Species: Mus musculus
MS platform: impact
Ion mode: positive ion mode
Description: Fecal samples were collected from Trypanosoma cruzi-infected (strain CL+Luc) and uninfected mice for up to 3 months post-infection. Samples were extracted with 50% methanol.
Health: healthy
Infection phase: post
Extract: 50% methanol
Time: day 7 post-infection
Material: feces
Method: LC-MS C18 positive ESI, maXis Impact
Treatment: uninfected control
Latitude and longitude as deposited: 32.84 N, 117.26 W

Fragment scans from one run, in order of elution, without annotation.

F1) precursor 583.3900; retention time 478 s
117.058	48
117.096	100
157.108	40
157.127	28
175.136	57
233.180	26
255.164	24
313.204	53
331.180	42
389.220	74
389.249	42
447.260	78
505.298	62
554.372	73
554.878	62
555.372	37
563.341	52
564.346	22

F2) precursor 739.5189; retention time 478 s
86.102	32
108.090	6
116.076	29
117.096	16
120.086	29
157.127	8
175.136	13
233.172	18
261.162	13
263.143	54
264.147	9
346.276	13
364.286	11
459.359	52
460.364	18
477.369	6
737.486	100
737.988	79

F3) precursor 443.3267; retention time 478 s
95.090	7
107.091	7
109.106	7
135.123	9
147.128	6
149.102	6
149.136	6
151.080	100
152.085	13
165.093	18
177.095	7
190.094	6
191.110	49
205.128	28
206.129	6
237.187	5

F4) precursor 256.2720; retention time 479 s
88.079	100
102.097	70
116.113	43

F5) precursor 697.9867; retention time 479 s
87.050	19
103.043	26
108.091	25
115.082	16
117.096	100
147.070	21
157.127	22
175.138	73
186.129	30
233.179	48
331.211	19
333.157	16
389.246	21
391.193	17
507.281	17
565.321	16
694.456	20
694.962	19

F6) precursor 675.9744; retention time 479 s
87.049	20
103.045	22
108.092	17
115.079	16
117.096	100
131.073	17
157.124	27
175.136	60
186.125	15
233.179	38
313.202	11
405.213	17
463.247	16
579.334	13
637.381	19
649.433	10
649.934	12
672.454	13

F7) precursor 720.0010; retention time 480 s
99.085	18
108.090	16
115.079	23
117.096	90
133.089	14
157.127	19
175.136	56
186.127	18
233.177	19
297.160	17
377.177	14
435.219	23
493.254	14
609.345	16
667.386	28
715.981	17
716.479	100
716.981	49

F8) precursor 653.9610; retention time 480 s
99.085	42
103.044	28
108.091	50
117.095	100
131.076	21
147.069	18
175.137	94
186.130	28
233.179	41
291.219	18
361.188	18
419.229	18
477.268	21
505.341	17
535.306	19
593.353	30
627.422	23
651.396	21

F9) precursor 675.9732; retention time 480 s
87.049	24
99.086	49
103.044	37
108.090	22
115.080	30
117.095	100
131.074	21
157.109	32
157.126	31
175.137	90
186.128	24
233.181	42
389.254	27
405.208	24
447.292	22
463.253	21
579.338	21
637.378	29

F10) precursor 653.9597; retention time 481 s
87.049	16
99.085	27
103.044	41
108.091	26
115.078	15
117.096	100
157.108	23
157.127	18
175.136	87
186.127	19
205.111	16
233.179	32
389.253	15
419.222	22
477.271	18
535.313	19
593.351	24
651.395	28

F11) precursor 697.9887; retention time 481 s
87.049	24
99.085	39
103.044	28
108.091	22
115.080	27
117.095	100
157.109	23
157.126	27
175.136	70
186.127	34
233.177	30
449.232	19
507.285	23
623.361	22
681.399	24
693.963	19
694.466	48
694.968	27

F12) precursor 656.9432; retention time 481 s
87.050	29
103.045	27
108.091	24
117.096	100
147.070	35
157.125	25
175.137	78
186.128	23
233.179	31
313.201	25
361.187	25
389.259	30
419.228	38
447.298	24
477.266	30
535.313	34
593.356	34
651.394	41

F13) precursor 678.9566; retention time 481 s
99.084	31
103.043	28
115.080	30
117.096	100
157.108	25
175.136	88
186.129	37
233.180	31
313.201	39
331.209	23
347.171	31
389.251	44
405.211	32
447.298	19
463.251	35
521.296	38
579.335	32
637.382	47

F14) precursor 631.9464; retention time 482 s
87.048	27
99.086	25
103.044	39
108.091	27
115.081	21
117.096	100
133.091	17
157.108	16
157.126	25
175.137	88
233.176	36
291.220	18
313.203	19
375.200	17
433.240	20
491.279	25
605.410	15
607.368	16

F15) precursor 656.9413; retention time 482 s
99.085	28
103.044	44
108.090	25
115.080	31
117.096	100
157.107	38
175.136	92
186.128	32
313.201	30
361.186	41
389.253	33
419.223	43
447.295	31
477.265	25
535.310	44
593.355	46
627.420	26
651.393	45

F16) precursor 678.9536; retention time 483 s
87.049	19
103.044	23
117.096	100
131.075	26
157.126	23
175.137	49
186.127	31
233.179	17
313.198	20
347.169	17
377.217	17
389.248	20
405.210	33
463.252	40
521.294	27
579.338	32
637.373	32
677.413	22

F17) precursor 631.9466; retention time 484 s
87.049	21
99.086	33
103.044	53
108.091	38
115.079	26
117.096	100
157.125	31
161.085	32
175.137	64
233.178	28
375.202	34
389.253	27
433.244	36
447.291	22
491.283	37
549.326	26
605.409	31
607.370	28

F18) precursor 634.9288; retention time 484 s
87.048	50
99.085	41
103.044	50
115.080	29
117.095	100
157.106	32
157.127	48
175.138	88
186.130	29
233.177	32
313.201	41
375.200	55
389.252	51
433.241	67
491.287	55
549.325	58
605.407	56
607.371	62

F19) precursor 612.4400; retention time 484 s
87.049	62
99.085	62
103.044	20
108.090	57
115.081	23
117.060	20
117.095	100
131.075	16
137.110	37
157.128	51
175.138	51
184.078	13
233.174	23
291.232	14
576.397	16
576.898	17
583.395	16
609.327	16

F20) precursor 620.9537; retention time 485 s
103.044	57
115.080	32
117.096	100
131.075	17
157.128	32
161.086	27
175.137	45
233.177	28
299.155	17
317.158	17
375.202	23
433.241	37
491.283	22
540.005	29
549.328	43
558.017	17
607.362	29
619.384	55

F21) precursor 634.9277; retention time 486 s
99.084	36
103.044	67
117.096	100
157.109	35
175.137	76
186.129	37
233.176	35
317.160	35
331.206	35
375.202	32
389.253	50
433.243	72
447.289	33
491.285	72
505.333	29
549.321	59
605.402	46
607.363	40

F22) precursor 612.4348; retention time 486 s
87.047	26
99.085	26
117.060	21
117.095	100
131.075	20
157.127	58
175.135	62
233.178	34
279.238	21
313.200	21
331.174	25
331.211	20
389.211	35
447.256	36
505.299	30
563.367	18
583.395	51
609.343	28

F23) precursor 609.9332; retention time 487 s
99.086	37
115.079	32
117.060	54
117.095	100
131.076	25
157.107	23
157.128	32
175.136	75
186.128	23
233.180	39
331.211	24
389.220	24
389.255	22
447.258	38
505.299	24
563.340	26
583.393	59
583.896	35

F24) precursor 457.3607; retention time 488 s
123.121	8
130.055	7
135.118	5
137.102	6
162.028	19
165.095	100
166.099	14
191.112	6
205.122	6
455.328	7

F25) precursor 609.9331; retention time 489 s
108.091	22
115.079	25
117.059	57
117.096	100
157.126	26
175.100	24
175.137	78
233.180	40
313.200	32
331.207	28
389.217	35
389.253	29
447.257	42
447.294	24
505.301	45
563.343	45
583.395	46
583.898	37

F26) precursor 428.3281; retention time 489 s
81.076	4
95.091	5
103.059	4
109.106	5
120.085	100
121.088	9
123.123	5
149.064	4
151.079	6
165.096	27
166.092	45
177.095	5

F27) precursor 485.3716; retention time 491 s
321.281	100
322.282	25
323.281	5
482.267	5
482.365	12
483.382	72

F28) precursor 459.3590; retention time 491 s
121.105	7
135.120	4
137.099	6
149.102	11
149.138	4
163.117	8
165.096	100
166.100	10
175.118	4
177.094	11
191.110	12
203.109	10
205.126	16
206.125	4
231.139	4
413.337	5
441.337	6
457.352	23

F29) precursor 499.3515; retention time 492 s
481.335	70
482.335	30
496.326	33
497.324	77
497.360	100

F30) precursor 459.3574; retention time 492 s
95.090	9
107.089	7
133.105	9
149.100	25
163.119	7
165.096	100
166.097	20
177.094	10
189.091	7
191.111	12
205.127	22
206.129	7
217.125	8
231.144	8
413.340	9
419.123	8
457.295	8
457.353	53

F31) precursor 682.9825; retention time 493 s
87.050	20
99.085	20
103.044	39
108.089	26
115.082	33
117.095	100
147.069	19
157.108	38
157.127	36
175.138	93
186.128	28
205.111	22
233.180	56
361.184	23
389.252	28
419.227	24
477.270	19
651.391	33

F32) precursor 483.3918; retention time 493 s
165.096	10
321.280	23
322.282	6
331.257	7
399.325	18
400.335	5
480.318	15
481.259	15
481.368	100

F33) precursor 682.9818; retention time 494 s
87.050	22
99.085	24
103.044	41
108.091	24
115.080	26
117.095	100
157.126	28
175.137	67
186.127	28
205.111	21
233.178	36
313.202	27
389.255	25
419.223	25
477.265	16
535.312	28
593.350	30
651.395	32

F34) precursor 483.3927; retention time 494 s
187.043	9
321.277	23
322.283	9
331.264	6
453.366	7
454.371	6
465.380	11
480.319	17
481.320	22
481.365	100

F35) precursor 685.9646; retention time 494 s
99.086	28
103.044	22
117.096	100
157.108	26
157.125	32
175.136	63
233.179	39
313.200	28
361.186	24
389.256	40
419.228	32
447.300	24
477.272	28
505.337	20
535.308	33
593.354	28
651.395	49
656.444	21

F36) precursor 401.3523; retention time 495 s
95.091	8
97.070	64
109.070	100
109.106	10
110.073	8
121.105	9
123.085	18
133.105	10
135.122	8
147.121	9
149.137	7
161.138	7
177.131	10
271.208	8
299.240	19
365.322	10
383.333	28
384.340	7

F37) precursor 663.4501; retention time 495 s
87.049	22
99.086	33
103.044	31
117.095	100
157.109	24
175.137	80
186.129	22
233.179	48
331.212	30
375.201	37
389.252	48
433.242	40
447.294	33
491.285	38
549.325	35
607.367	37
634.428	29
661.466	23

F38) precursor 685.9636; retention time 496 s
87.049	51
117.096	100
147.069	32
157.110	46
172.094	28
175.136	76
186.130	33
233.177	45
313.200	37
331.212	26
361.187	28
389.255	37
419.225	43
477.269	51
535.317	37
593.353	52
651.389	59
656.445	27

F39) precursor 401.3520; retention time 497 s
81.076	9
95.091	12
97.070	72
109.069	100
109.106	9
110.072	10
121.106	11
123.085	19
133.106	9
135.121	10
145.105	7
147.121	8
149.137	9
159.122	7
177.132	11
299.240	14
365.323	7
383.334	24

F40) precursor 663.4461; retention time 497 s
87.050	20
103.044	23
115.080	18
117.096	100
157.108	23
157.125	25
175.136	61
186.131	23
233.177	26
313.199	26
331.210	22
375.200	30
389.253	32
433.243	36
447.294	26
491.283	43
549.326	34
607.376	41

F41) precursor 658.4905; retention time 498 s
99.085	14
103.043	13
115.081	10
117.095	38
157.109	10
157.126	11
175.136	28
186.127	15
233.178	20
313.199	10
375.202	15
389.249	12
433.244	13
491.287	15
549.326	10
607.367	20
656.444	100
656.948	70

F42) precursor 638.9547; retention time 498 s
99.085	32
108.091	44
115.080	40
117.059	54
117.096	100
157.126	39
175.137	89
233.177	41
313.201	27
331.181	29
389.216	35
389.252	44
447.256	44
505.300	49
563.339	54
612.414	38
612.915	47
621.385	50

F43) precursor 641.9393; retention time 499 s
99.086	31
115.077	19
117.059	18
117.095	100
157.127	24
175.138	52
233.179	20
313.200	36
331.213	21
389.217	29
389.252	29
447.256	36
505.302	26
563.344	32
581.378	18
612.421	18
612.914	20
621.392	25

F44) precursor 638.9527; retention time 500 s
87.050	22
108.090	24
117.059	35
117.096	100
157.107	18
157.126	22
175.137	60
233.180	29
313.200	16
389.216	31
389.254	27
447.261	29
448.257	13
505.298	37
563.341	30
612.414	25
612.920	20
621.386	24

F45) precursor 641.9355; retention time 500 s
99.085	35
117.058	40
117.096	100
157.108	26
157.127	25
175.136	84
186.127	31
233.178	35
331.210	20
389.214	40
389.253	39
447.259	40
505.298	36
563.340	50
612.418	54
612.917	30
621.386	37
622.391	26

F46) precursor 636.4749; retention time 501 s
99.085	29
108.092	17
117.060	43
117.095	70
157.108	19
157.128	37
175.136	64
233.180	37
255.160	20
313.201	22
389.218	26
389.250	31
447.265	24
505.306	40
563.341	29
621.387	30
634.432	93
634.931	100

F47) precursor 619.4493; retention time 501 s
87.048	53
89.063	16
99.086	25
108.090	69
115.083	15
117.096	100
157.127	39
175.103	18
175.137	43
233.177	40
353.960	14
477.989	16
485.360	18
540.008	50
583.386	20
617.423	21

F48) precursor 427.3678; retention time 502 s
83.091	4
109.105	4
135.083	3
137.100	7
149.101	13
163.115	10
165.095	100
166.098	10
175.117	6
177.094	8
189.097	3
191.111	7
203.107	5
205.125	16
206.130	4
217.127	3
219.142	5
231.138	4

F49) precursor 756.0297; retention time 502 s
99.086	31
103.044	27
115.078	27
117.096	100
157.108	26
157.127	43
158.079	29
175.136	93
186.128	29
233.177	43
291.220	20
389.251	27
391.197	20
447.294	24
505.338	23
623.364	21
681.407	27
739.445	32

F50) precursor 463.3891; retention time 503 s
109.107	3
149.100	12
163.115	8
165.095	100
166.099	14
175.115	5
177.094	11
189.093	4
191.111	13
203.111	9
203.146	4
205.126	20
219.140	6
231.142	8
345.284	3
399.328	4
427.360	25
428.360	11

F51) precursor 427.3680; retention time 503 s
83.092	4
109.105	4
135.083	3
137.100	6
145.106	3
149.100	17
163.115	9
165.095	100
166.097	12
175.116	5
177.094	14
189.094	4
191.110	9
203.109	7
205.126	12
219.142	6
231.141	3
427.363	8

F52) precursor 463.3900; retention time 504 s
81.075	4
83.091	4
149.100	14
163.114	5
165.095	100
166.098	13
175.117	7
177.095	11
191.111	11
203.110	12
205.126	18
217.125	6
219.142	8
231.141	9
233.157	4
345.282	4
427.358	23
428.361	7

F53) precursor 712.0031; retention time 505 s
99.086	29
103.044	30
108.090	18
115.080	23
117.095	100
157.108	16
157.126	36
175.138	76
186.128	19
233.178	30
313.201	20
389.252	20
419.224	18
447.289	26
477.268	24
593.353	20
651.391	23
709.433	25

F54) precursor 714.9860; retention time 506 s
103.043	31
115.080	38
117.095	100
157.108	40
157.127	38
175.135	83
186.127	52
233.177	47
313.200	34
361.185	39
389.254	57
419.227	35
447.293	48
477.268	50
535.311	51
593.350	47
651.393	53
709.431	58

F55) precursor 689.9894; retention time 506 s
99.086	38
103.044	38
108.090	39
115.079	22
117.095	100
157.126	33
161.084	22
175.137	97
186.129	24
233.178	47
375.205	23
389.253	21
433.243	22
447.292	22
491.286	30
549.327	27
607.368	26
665.407	23

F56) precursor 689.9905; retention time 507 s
87.050	22
99.085	33
103.045	41
108.090	26
117.096	100
157.108	26
157.127	34
161.086	23
175.137	96
233.179	32
291.217	22
375.199	31
389.254	32
433.242	24
491.286	31
549.324	23
607.366	30
665.407	35

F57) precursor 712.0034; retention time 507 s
87.050	33
99.085	34
103.044	34
115.079	34
117.096	100
157.108	34
157.126	34
175.136	95
233.178	45
361.185	31
389.253	28
419.229	25
447.295	28
477.271	39
593.347	28
651.394	26
708.478	26
709.435	35

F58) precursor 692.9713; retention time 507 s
103.044	28
117.096	100
157.108	35
161.085	23
175.137	57
233.179	35
313.200	28
331.213	26
375.200	26
389.254	52
433.242	42
447.294	35
491.282	53
505.336	32
549.328	33
607.365	54
608.369	22
665.408	56

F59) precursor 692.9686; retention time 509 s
103.043	38
115.080	23
117.096	100
157.109	28
157.125	23
175.137	70
186.127	32
233.178	39
313.201	27
331.212	34
375.202	28
389.254	32
433.243	40
447.294	38
491.281	32
549.326	35
607.367	35
665.406	26

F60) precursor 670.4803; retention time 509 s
87.050	22
99.086	21
115.080	21
117.059	33
117.095	100
137.112	17
157.108	17
157.126	27
175.136	55
186.127	19
233.178	34
389.253	27
447.263	15
487.325	17
505.298	26
563.341	17
621.387	15
641.432	22

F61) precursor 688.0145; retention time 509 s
99.087	23
103.044	33
108.091	18
115.079	20
117.096	85
157.126	45
175.136	48
233.178	29
389.252	29
433.241	22
447.295	18
491.281	34
549.329	31
607.368	30
665.406	25
685.466	100
685.965	69
686.464	45

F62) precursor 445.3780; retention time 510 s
83.092	6
135.084	8
137.101	5
149.101	9
151.080	44
152.084	5
159.120	6
163.115	16
165.095	100
166.100	14
167.075	9
177.096	18
187.114	7
191.112	27
203.108	8
205.126	21
217.125	5
219.146	7

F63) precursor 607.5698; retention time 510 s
109.106	13
117.097	11
121.107	9
123.121	9
135.122	15
137.137	10
149.136	11
175.148	9
189.168	11
203.184	15
205.198	12
215.179	9
217.199	14
243.213	11
257.229	12
285.259	15
369.354	100
370.359	30

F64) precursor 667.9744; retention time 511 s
99.087	25
115.079	20
117.059	31
117.096	100
157.127	39
175.137	71
186.128	26
233.179	40
389.217	22
389.254	28
447.254	23
447.293	22
505.297	34
563.341	21
621.385	23
641.433	25
641.939	20
665.100	21

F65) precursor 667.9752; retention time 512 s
99.085	42
108.091	38
115.080	30
117.059	44
117.095	100
157.127	30
175.137	83
186.126	30
233.179	59
389.215	38
389.253	34
447.256	40
447.293	37
505.301	40
563.340	33
621.388	38
664.761	31
665.098	46

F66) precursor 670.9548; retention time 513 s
117.060	28
117.096	100
157.108	29
175.138	65
186.127	21
233.177	35
313.200	27
331.212	27
389.217	44
389.253	36
447.260	47
447.295	40
505.306	43
563.349	34
621.387	27
641.441	34
641.939	26
669.427	20

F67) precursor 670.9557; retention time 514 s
87.050	47
115.079	28
117.059	28
117.095	100
133.090	26
157.109	46
175.137	67
186.127	40
233.177	62
389.219	36
389.251	50
447.258	50
505.299	89
563.343	48
621.385	35
641.439	67
641.940	27
669.430	36

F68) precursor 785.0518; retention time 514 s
87.049	16
99.086	20
103.044	15
115.080	21
117.096	100
147.069	14
157.108	15
157.127	29
175.137	72
186.128	25
233.178	33
389.254	13
447.295	14
505.332	15
623.358	17
681.409	12
739.448	18
781.521	23

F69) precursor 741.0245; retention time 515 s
87.049	27
99.086	31
103.044	27
108.091	19
117.095	100
137.110	18
157.127	32
175.137	74
186.129	29
205.111	16
233.177	43
361.184	16
389.253	26
419.226	16
447.291	25
593.352	19
651.395	22
709.436	21

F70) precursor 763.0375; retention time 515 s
87.049	21
99.085	32
103.044	36
108.091	35
115.079	24
117.095	100
137.112	20
157.108	29
157.126	39
175.137	93
233.179	52
389.251	29
447.297	26
521.296	21
579.337	22
637.378	26
695.420	22
753.462	30

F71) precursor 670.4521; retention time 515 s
115.080	48
117.095	100
118.098	44
131.072	30
157.111	31
157.127	31
175.138	76
233.177	50
331.208	28
389.217	42
389.252	48
447.260	39
447.289	49
505.315	33
563.338	34
610.406	36
621.390	40
641.436	36

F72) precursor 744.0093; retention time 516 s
99.086	34
103.044	32
108.091	30
117.095	100
157.108	47
157.125	38
175.137	95
186.128	40
233.178	58
313.200	31
389.252	53
419.226	30
447.295	53
505.336	38
535.309	40
593.352	39
651.392	44
709.437	48

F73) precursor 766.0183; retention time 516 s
99.086	35
103.044	35
117.095	100
157.108	46
157.125	37
175.137	79
186.127	46
233.178	40
313.202	33
389.252	42
405.211	27
447.295	37
463.251	39
521.293	32
579.337	36
637.378	47
695.415	52
753.462	57

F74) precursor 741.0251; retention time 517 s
87.049	22
99.085	27
103.044	30
115.079	29
117.096	100
157.108	22
157.125	30
175.136	70
186.128	23
233.177	37
389.251	26
447.294	23
477.268	23
505.335	29
535.310	21
593.352	30
651.389	20
709.435	20
